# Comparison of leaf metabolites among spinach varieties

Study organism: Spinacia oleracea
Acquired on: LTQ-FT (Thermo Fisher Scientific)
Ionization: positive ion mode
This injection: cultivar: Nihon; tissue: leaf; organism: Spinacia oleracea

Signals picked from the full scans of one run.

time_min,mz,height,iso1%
0.25,304.637,1.2e4,-
0.31,309.003,6.1e3,-
0.34,540.620,1.3e4,-
0.34,376.023,1.2e4,-
0.34,609.242,8.5e3,-
0.34,117.590,6.9e3,-
0.40,235.182,3.0e4,-
0.43,304.637,1.0e4,-
0.48,810.936,3.9e4,-
0.48,1495.709,1.4e4,-
0.48,539.611,1.1e4,-
0.48,541.290,8.6e3,-
0.51,1116.059,8.5e3,-
0.51,236.186,5.4e3,-
0.57,308.001,3.9e4,-
0.57,377.047,8.7e3,-
0.57,117.590,6.8e3,-
0.63,562.838,9.6e3,-
0.66,1185.649,7.9e3,-
0.70,810.966,3.7e3,-
0.76,188.019,1.9e4,-
0.76,1125.685,1.1e4,-
0.76,540.955,1.0e4,-
0.76,608.268,6.1e3,-
0.79,394.328,7.2e3,-
0.79,540.629,4.5e3,-
0.79,611.298,4.2e3,-
0.82,1080.220,7.4e3,170
0.82,215.850,7.0e3,-
0.88,611.215,4.5e3,-
0.93,236.182,1.6e4,-
0.93,541.289,5.9e3,-
0.93,379.032,4.3e3,-
0.96,309.998,3.8e4,-
0.96,188.019,2.2e4,-
0.96,189.018,1.8e4,-
0.96,415.198,1.4e4,-
0.96,304.637,1.4e4,-
0.96,751.069,1.0e4,-
0.96,1219.561,9.2e3,-
0.96,117.590,8.0e3,-
0.96,811.940,5.0e3,-
0.99,269.810,6.8e3,-
1.02,810.850,1.6e4,-
1.02,415.449,1.4e4,-
1.02,641.271,9.2e3,-
1.02,1360.758,9.0e3,103
1.02,545.944,8.7e3,-
1.02,376.023,7.3e3,-
1.02,811.350,6.8e3,-
1.04,610.267,2.4e4,-
1.04,189.019,1.2e4,-
1.04,984.312,1.1e4,-
1.04,834.408,1.0e4,-
1.04,609.310,7.1e3,-
1.04,810.331,3.8e3,-
1.07,1139.653,1.0e4,-
1.07,1116.056,8.6e3,-
1.18,304.637,1.0e4,-
1.18,311.001,8.0e3,-
1.21,188.020,1.6e4,-
1.21,608.267,9.6e3,-
1.21,548.268,9.4e3,-
1.21,469.354,8.3e3,-
1.24,1495.704,9.7e3,-
1.24,405.455,7.1e3,-
1.24,1101.639,5.6e3,-
1.24,1218.485,2.7e3,-
1.30,611.298,4.7e3,-
1.30,379.030,4.4e3,-
1.33,117.591,4.2e3,-
1.33,553.248,3.7e3,-
1.37,811.939,4.6e3,-
1.40,308.000,4.3e4,-
1.40,309.998,3.6e4,-
1.40,382.029,2.6e4,-
1.40,189.018,2.4e4,-
1.40,188.019,2.2e4,-
1.40,810.349,2.1e4,-
1.40,540.620,1.6e4,82
1.40,609.243,1.1e4,-
1.40,305.143,1.1e4,-
1.40,117.590,8.4e3,-
1.40,570.314,8.0e3,-
1.40,376.050,7.8e3,-
1.46,1081.219,1.6e4,-
1.46,986.308,1.3e4,-
1.46,541.270,9.3e3,-
1.46,379.046,4.4e3,-
1.52,641.269,7.9e3,-
1.52,810.790,5.9e3,-
1.52,1101.731,3.9e3,-
1.55,394.313,7.5e3,-
1.60,269.810,1.0e4,-
1.66,235.182,2.2e4,-
1.66,551.350,1.2e4,-
1.66,359.745,1.2e4,-
1.69,547.935,1.4e4,-
1.69,304.637,9.3e3,-
1.72,405.209,1.7e4,-
